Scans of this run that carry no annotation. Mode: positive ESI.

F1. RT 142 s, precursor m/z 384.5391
> 50 %: m/z 266.124	110.071
15–50 %: m/z 363.176	286.176	249.098	235.119	217.120	207.124	183.149	155.093	101.072
≤ 15 %: m/z 346.148	345.172	315.154	314.174	301.153	296.162	267.128	259.137	252.167	252.146	250.101	248.116	238.128	236.121	227.105	211.142	209.092	208.109	202.112	199.109	197.128	189.124	181.097	166.059	84.044

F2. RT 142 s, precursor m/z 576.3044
> 50 %: m/z 314.171
15–50 %: m/z 315.174	217.119
≤ 15 %: m/z 576.298	573.313	363.179	331.163	266.125	245.129	155.092

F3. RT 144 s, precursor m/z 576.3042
> 50 %: m/z 314.172
15–50 %: m/z 217.119
≤ 15 %: m/z 576.300	574.320	573.320	428.217	419.722	363.180	315.175	266.126	245.126	235.121

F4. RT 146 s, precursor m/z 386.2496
> 50 %: m/z 110.071
15–50 %: m/z 266.124	235.119	207.123	183.150	155.092
≤ 15 %: m/z 363.176	346.162	300.148	286.176	267.129	249.102	236.117	221.106	217.117	211.144	209.091	208.107	198.126	197.129	191.080	189.123	184.153	181.099	175.097	169.134	166.102	166.062	138.064	136.077	122.071	111.076	101.070	84.041	83.059

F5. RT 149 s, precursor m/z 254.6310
> 50 %: m/z 110.072
15–50 %: m/z 210.059	83.061
≤ 15 %: m/z 252.152	251.008	245.137	239.132	227.106	209.109	208.099	179.113	171.994	166.056	162.981	155.972	141.105	129.102	119.067	111.073	109.075	106.069	95.057	93.045	86.101

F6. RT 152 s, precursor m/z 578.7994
> 50 %: m/z 217.118
15–50 %: m/z 314.173
≤ 15 %: m/z 578.791	577.254	576.288	573.303	429.219	428.211	376.184	363.173	354.175	350.136	337.152	331.163	315.176	245.126	231.099	229.153	226.122	218.117	215.138	199.109

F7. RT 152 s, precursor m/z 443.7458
> 50 %: m/z 314.167	235.119	217.118
15–50 %: m/z 391.172	363.174	266.123	213.128	195.113
≤ 15 %: m/z 364.174	342.188	339.197	300.101	296.157	282.125	259.092	248.137	247.114	244.126	236.119	229.150	229.127	227.064	219.142	215.141	214.128	211.139	211.103	201.126	199.110	198.130	183.116	183.088	166.062	129.102	126.058	98.061

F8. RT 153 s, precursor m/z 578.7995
> 50 %: m/z 217.118
15–50 %: m/z 314.171	218.123
≤ 15 %: m/z 578.798	354.176	331.163	315.171	266.120	245.126	244.127	219.126

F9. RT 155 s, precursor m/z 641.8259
> 50 %: m/z 314.169
15–50 %: m/z 397.162	315.175	269.108	217.116
≤ 15 %: m/z 641.829	640.315	640.236	639.321	596.342	573.319	545.304	524.305	509.265	428.220	427.252	408.147	398.166	391.172	385.191	361.160	358.173	332.141	244.132	230.113	215.136	214.165	213.123

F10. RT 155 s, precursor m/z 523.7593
> 50 %: m/z 314.172	217.117
15–50 %: m/z 315.175
≤ 15 %: m/z 522.214	463.232	344.180	341.224	308.196	245.114	244.134	244.092	243.140	235.075	227.064	226.114	218.117	211.147	199.106	189.090	187.110	183.150	133.063	129.103	110.071

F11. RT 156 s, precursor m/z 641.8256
> 50 %: m/z 314.171
15–50 %: m/z 315.172	217.120
≤ 15 %: m/z 641.818	573.312	397.165	269.108	244.130

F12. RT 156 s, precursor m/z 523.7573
> 50 %: m/z 217.118
15–50 %: m/z 314.170
≤ 15 %: m/z 472.280	443.219	332.150	315.177	245.118	244.165	244.129	244.093	229.120	227.113	227.066	219.121	218.119	211.145	199.105	195.113	183.151	133.059	129.102

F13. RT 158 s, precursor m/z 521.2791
> 50 %: m/z 245.113	217.118
15–50 %: m/z 229.117	201.122
≤ 15 %: m/z 490.286	456.204	444.230	444.183	443.211	314.174	259.096	246.119	244.129	244.092	231.099	218.121	199.111	133.060	129.103

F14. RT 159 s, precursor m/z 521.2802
> 50 %: m/z 217.118
15–50 %: m/z 245.113	229.118	218.121	201.122	129.103
≤ 15 %: m/z 474.229	443.219	358.162	314.171	246.117	244.129	244.094	231.097	216.098	202.122	199.109	133.060

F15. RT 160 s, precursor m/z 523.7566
> 50 %: m/z 217.118
15–50 %: m/z 245.113	229.118	201.124
≤ 15 %: m/z 443.212	359.120	358.157	246.118	244.128	244.091	218.121	199.109	133.060	129.102

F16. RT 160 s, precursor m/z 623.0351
> 50 %: m/z 623.031	540.004
15–50 %: m/z 558.017	477.988	393.970
≤ 15 %: m/z 541.005	475.992	457.981	455.987	415.971	413.975	351.960	333.946	331.954	289.941

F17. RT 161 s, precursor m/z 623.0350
> 50 %: m/z 623.033	540.005
15–50 %: m/z 558.017	477.990	475.994	393.971
≤ 15 %: m/z 541.013	478.995	457.983	455.988	415.973	413.978	353.956	351.960	331.955	291.938	289.939	217.119	185.092

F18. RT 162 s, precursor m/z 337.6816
> 50 %: m/z 244.129	143.118
15–50 %: m/z 245.131	233.128	227.103	147.076	130.051
≤ 15 %: m/z 261.121	234.132	227.141	198.124	171.115	148.081	147.114	144.124	136.076	131.054	129.101	116.070	115.085	84.044

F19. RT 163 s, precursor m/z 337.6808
> 50 %: m/z 244.130	233.127	147.076	143.118
15–50 %: m/z 261.123	245.131	227.102	136.076	130.050
≤ 15 %: m/z 234.131	171.113	169.098	148.083	144.120	115.085	110.070	102.055

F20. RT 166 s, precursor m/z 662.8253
> 50 %: m/z 203.102
15–50 %: m/z 662.822	463.217	435.223	385.250	314.169	300.156	244.131	231.102	215.140
≤ 15 %: m/z 661.238	622.034	610.340	609.331	605.302	588.263	557.276	404.215	386.258	358.158	346.127	279.091	268.168	263.140	253.129	243.135	230.110	218.123	217.122	217.085	213.123	207.113	185.095	168.065	155.080	136.072

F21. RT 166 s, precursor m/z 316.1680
> 50 %: m/z 272.136
15–50 %: m/z 273.140	240.134	227.116	213.087	200.151	129.103	120.081
≤ 15 %: m/z 304.168	258.171	255.107	241.137	229.157	228.014	227.063	222.125	201.158	195.073	186.128	185.095	183.124	173.128	153.049	130.107	130.047	112.088	104.055	84.081

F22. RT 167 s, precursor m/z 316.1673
> 50 %: m/z 272.135
15–50 %: m/z 213.088	200.151	183.123	129.102
≤ 15 %: m/z 304.167	273.137	258.158	255.110	241.136	240.133	229.156	227.110	222.125	212.100	195.076	157.108	141.103	140.082	130.049	120.080	112.087	84.081

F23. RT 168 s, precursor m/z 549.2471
> 50 %: m/z 244.129	229.155
15–50 %: m/z 547.245	369.140	211.145
≤ 15 %: m/z 501.195	500.220	484.166	483.184	372.153	355.130	316.191	310.209	243.104	241.082	240.097	230.159	217.081	213.086	183.150	147.078	101.070

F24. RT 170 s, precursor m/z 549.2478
> 50 %: m/z 244.129	229.154
15–50 %: m/z 211.143
≤ 15 %: m/z 463.254	369.142	343.195	310.213	261.118	244.093	241.081	230.156	215.138	183.149	147.077	101.071

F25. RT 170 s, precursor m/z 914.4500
> 50 %: m/z 914.447	698.334
15–50 %: m/z 699.339	585.252
≤ 15 %: m/z 896.439	795.406	726.423	701.300	700.334	681.337	680.332	671.384	670.336	637.225	627.279	597.304	591.281	567.249	566.232	553.331	546.265	468.246	438.208	355.162	344.179	253.130	244.128	230.114	229.154	217.116	214.115	213.097	197.134	147.079	129.106	74.061

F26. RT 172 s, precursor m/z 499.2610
> 50 %: m/z 474.209	314.170	217.119
15–50 %: m/z 475.210	446.217	363.178	315.175	296.161
≤ 15 %: m/z 476.252	447.212	391.204	364.187	354.161	347.154	346.149	302.160	272.140	266.127	259.091	252.173	239.124	227.112	218.119	217.087	213.085	199.107	197.130	195.114	191.082	187.109	186.121	183.153	129.104	120.069	116.068	110.073

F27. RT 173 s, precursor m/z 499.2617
> 50 %: m/z 474.210	314.171	217.118
15–50 %: m/z 475.213	363.179	346.150
≤ 15 %: m/z 447.217	446.215	315.173	296.160	266.123	218.122	199.109	110.072

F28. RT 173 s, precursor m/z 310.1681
> 50 %: m/z 244.164
15–50 %: m/z 226.156	217.131	147.111	129.102	104.053
≤ 15 %: m/z 300.168	251.119	245.166	245.128	218.139	181.099	152.069	139.123	130.087	120.082	110.069	84.078

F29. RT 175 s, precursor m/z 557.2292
> 50 %: m/z 245.113	173.129
15–50 %: m/z 201.121
≤ 15 %: m/z 538.227	376.118	316.151	314.170	283.145	247.072	246.118	244.129	231.099	230.113	229.120	227.104	217.119	211.147	203.101	202.130	148.060	136.077	120.079	118.087

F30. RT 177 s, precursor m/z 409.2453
> 50 %: m/z 139.123
15–50 %: m/z 329.206	230.139	217.121	216.123	215.140	212.129	211.141	183.151	169.134	167.119	153.101
≤ 15 %: m/z 339.191	311.198	293.187	244.127	243.135	209.130	209.097	198.112	197.128	195.110	194.117	184.157	181.098	180.102	171.077	159.080	141.107	141.065	140.129	136.075	129.100	126.092	110.072	83.060

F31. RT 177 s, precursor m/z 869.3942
> 50 %: m/z 671.325	635.301	522.219	324.157
15–50 %: m/z 672.335	670.339	653.320	636.303	607.308	523.222	437.239	393.175	348.181	296.158	296.120
≤ 15 %: m/z 869.405	853.402	851.385	850.393	749.349	637.306	608.317	553.278	551.291	494.228	459.199	409.244	365.185	347.189	325.153	297.127	278.117	235.092	231.119	230.112	227.106

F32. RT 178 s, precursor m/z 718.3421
> 50 %: m/z 504.244	244.129
15–50 %: m/z 718.342	716.360	505.255	441.229	326.169	230.113
≤ 15 %: m/z 715.354	610.345	609.354	603.275	522.229	506.243	473.244	470.211	442.224	439.239	428.213	415.221	376.158	360.182	327.168	314.176	310.173	286.138	262.099	261.126	245.130	234.106	217.117	213.124	133.063	125.075	116.068	112.093

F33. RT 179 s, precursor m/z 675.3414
> 50 %: m/z 244.129
15–50 %: m/z 527.281	441.231	326.170	245.134	233.131	230.119	227.101	217.132	197.129	169.134
≤ 15 %: m/z 675.340	650.265	430.243	397.202	336.146	335.121	332.158	314.167	300.158	261.122	246.137	244.089	235.112	234.128	231.101	228.107	226.118	215.084	207.114	201.118	198.132	183.146	178.084	147.075	136.075

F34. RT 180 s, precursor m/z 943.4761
> 50 %: m/z 943.472	730.358
15–50 %: m/z 732.354	731.364	709.392	625.315	610.320	497.234	496.277	397.203	284.124	230.112
≤ 15 %: m/z 838.425	734.345	733.357	713.349	710.383	611.331	593.300	582.323	527.318	522.222	480.201	468.277	441.232	398.212	376.192	369.217	341.151	314.170	301.151	244.124	231.116	211.142	183.148	130.083

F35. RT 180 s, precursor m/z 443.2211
> 50 %: m/z 217.119	116.071
15–50 %: m/z 218.121	197.127	110.071
≤ 15 %: m/z 437.891	378.194	377.195	274.155	266.161	263.137	246.134	245.129	244.161	244.129	237.158	233.129	230.116	229.154	229.125	215.136	212.101	209.122	201.123	199.109	199.071	187.106	186.120	183.149	181.091	171.113	155.095	129.103	121.088	120.078	101.075

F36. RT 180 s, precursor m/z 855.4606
> 50 %: m/z 642.342	397.209
15–50 %: m/z 855.448	838.425	644.008	643.347	625.321	610.322	496.277	398.208	284.125	230.113
≤ 15 %: m/z 852.358	709.381	645.021	644.352	611.324	597.320	511.247	497.269	497.233	472.242	432.243	399.207	370.211	369.206	329.178	312.169	311.172	302.154	285.129	247.117	244.123	214.116	213.084	186.121

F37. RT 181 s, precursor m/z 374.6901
> 50 %: m/z 244.165	167.081
15–50 %: m/z 233.095	226.154	217.133	185.092	147.112
≤ 15 %: m/z 245.167	245.128	215.083	168.084	130.085	129.102	120.081	104.053	102.055	84.081

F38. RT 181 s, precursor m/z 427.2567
> 50 %: m/z 215.140	128.107
15–50 %: m/z 213.124	195.114	185.129	169.096	157.132	155.081	139.122	127.085
≤ 15 %: m/z 284.121	272.159	216.141	201.121	197.095	186.122	169.136	167.118	156.084	129.067	110.071

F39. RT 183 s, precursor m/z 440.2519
> 50 %: m/z 244.130	147.076
15–50 %: m/z 437.213	227.101	186.124	183.150	169.134	155.081	130.051	129.105	116.069	110.070
≤ 15 %: m/z 337.092	284.134	278.111	270.135	267.117	255.113	248.113	235.120	215.139	212.100	208.106	199.139	186.099	170.137	169.097	148.084	142.120	141.105	134.072	127.087	126.090	120.085	97.080	84.043

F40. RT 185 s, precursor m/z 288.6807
> 50 %: m/z 110.071
15–50 %: m/z 251.151	223.154	178.133	116.070
≤ 15 %: m/z 252.152	206.130	181.110	179.137	170.059	155.098	138.066	95.057

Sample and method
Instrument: maXis
Time: 3 h
Setting: bioreactor
Treatment: Cholic acid
Data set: Bile Acid Bioreactor Samples
Keywords: Bile Acids
